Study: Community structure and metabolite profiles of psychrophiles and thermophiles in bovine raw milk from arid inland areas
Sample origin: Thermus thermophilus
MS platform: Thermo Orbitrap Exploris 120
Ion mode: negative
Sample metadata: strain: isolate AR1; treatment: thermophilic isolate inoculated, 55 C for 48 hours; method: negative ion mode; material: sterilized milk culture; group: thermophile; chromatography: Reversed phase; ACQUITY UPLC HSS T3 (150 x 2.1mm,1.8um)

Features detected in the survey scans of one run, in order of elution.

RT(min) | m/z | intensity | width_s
0.82 | 283.030 | 6.6e4 | 2
0.82 | 131.035 | 5.5e4 | 5
0.82 | 871.276 | 5.0e4 | 2
0.82 | 366.109 | 4.7e4 | 1
0.82 | 347.075 | 4.7e4 | 2
0.82 | 361.008 | 4.0e4 | 2
0.82 | 797.219 | 3.9e4 | 2
0.82 | 391.102 | 3.8e4 | 2
0.82 | 234.873 | 3.7e4 | 4
0.82 | 625.148 | 3.6e4 | 2
0.82 | 300.966 | 3.6e4 | 2
0.82 | 171.067 | 3.5e4 | 3
0.82 | 181.072 | 3.3e4 | 6
0.82 | 276.987 | 3.2e4 | 3
0.82 | 709.224 | 3.0e4 | 2
0.82 | 213.017 | 2.9e4 | 2
0.82 | 226.065 | 2.5e4 | 3
0.82 | 463.094 | 2.4e4 | 1
0.82 | 198.955 | 2.3e4 | 1
0.82 | 242.873 | 2.3e4 | 4
0.82 | 531.157 | 2.0e4 | 2
0.82 | 162.894 | 1.9e4 | 2
0.82 | 305.969 | 1.8e4 | 1
0.82 | 534.177 | 1.8e4 | 3
0.82 | 339.094 | 1.7e4 | 3
0.82 | 415.110 | 1.7e4 | 2
0.82 | 246.062 | 1.5e4 | 1
0.82 | 187.061 | 1.3e5 | 3
0.82 | 192.912 | 1.2e5 | 2
0.82 | 233.025 | 9.9e4 | 2
0.82 | 445.074 | 7.6e4 | 3
0.82 | 361.091 | 6.8e4 | 3
0.82 | 401.131 | 5.1e4 | 2
0.82 | 262.987 | 4.8e4 | 2
0.82 | 371.120 | 4.7e4 | 3
0.82 | 273.883 | 4.0e4 | 3
0.82 | 199.038 | 3.4e4 | 2
0.82 | 363.089 | 3.4e4 | 1
0.82 | 118.927 | 3.3e4 | 4
0.82 | 325.115 | 3.1e4 | 2
0.82 | 617.156 | 3.0e4 | 3
0.82 | 274.881 | 2.8e4 | 2
0.82 | 168.034 | 2.7e4 | 2
0.82 | 274.094 | 2.5e4 | 1
0.82 | 611.145 | 2.4e4 | 2
0.82 | 317.065 | 2.4e4 | 2
0.82 | 242.961 | 2.2e4 | 3
0.82 | 385.100 | 2.2e4 | 2
0.82 | 147.067 | 1.7e4 | 3
0.82 | 473.061 | 1.5e4 | 1
0.82 | 167.035 | 1.5e4 | 2
0.83 | 209.067 | 1.1e5 | 3
0.83 | 196.911 | 9.5e4 | 2
0.83 | 159.030 | 8.8e4 | 2
0.83 | 361.027 | 6.3e4 | 2
0.83 | 264.894 | 5.5e4 | 1
0.83 | 394.136 | 5.2e4 | 2
0.83 | 359.075 | 4.8e4 | 2
0.83 | 347.011 | 3.1e4 | 1
0.83 | 529.179 | 2.9e4 | 1
0.83 | 409.097 | 2.9e4 | 1
0.83 | 149.046 | 2.7e4 | 4
0.83 | 208.055 | 2.3e4 | 4
0.83 | 418.121 | 1.8e4 | 1
0.83 | 141.020 | 1.7e4 | 3
0.83 | 228.055 | 1.5e4 | 1
0.83 | 159.067 | 1.4e4 | 5
0.83 | 102.028 | 1.3e4 | 7
0.83 | 164.969 | 1.4e5 | 2
0.83 | 523.091 | 1.3e5 | 2
0.83 | 120.979 | 9.1e4 | 2
0.83 | 283.079 | 6.0e4 | 2
0.83 | 338.934 | 3.6e4 | 1
0.83 | 477.086 | 3.3e4 | 2
0.83 | 173.963 | 3.1e4 | 2
0.83 | 545.073 | 3.0e4 | 2
0.83 | 343.017 | 2.2e4 | 1
0.83 | 310.932 | 1.4e4 | 2
0.83 | 103.004 | 1.3e4 | 2
0.84 | 190.966 | 9.8e4 | 2
0.84 | 613.061 | 2.7e4 | 1
0.84 | 260.971 | 2.4e4 | 2
0.84 | 591.079 | 2.3e4 | 1
0.84 | 218.964 | 2.2e4 | 2
0.84 | 386.095 | 2.1e4 | 1
0.84 | 154.948 | 1.7e4 | 2
0.84 | 163.061 | 1.6e4 | 4
0.84 | 126.953 | 4.8e4 | 1
0.84 | 208.922 | 4.5e4 | 1
0.84 | 697.043 | 2.1e4 | 1
0.84 | 218.104 | 1.3e4 | 1
0.85 | 226.040 | 1.7e5 | 2
0.85 | 171.981 | 7.4e4 | 1
0.85 | 170.985 | 1.9e4 | 4
0.86 | 137.036 | 9.9e4 | 2
0.86 | 115.040 | 9.6e4 | 1
0.86 | 239.078 | 3.7e4 | 3
0.86 | 385.136 | 1.3e4 | 2
0.87 | 220.072 | 1.4e5 | 1
0.87 | 111.020 | 7.6e4 | 18
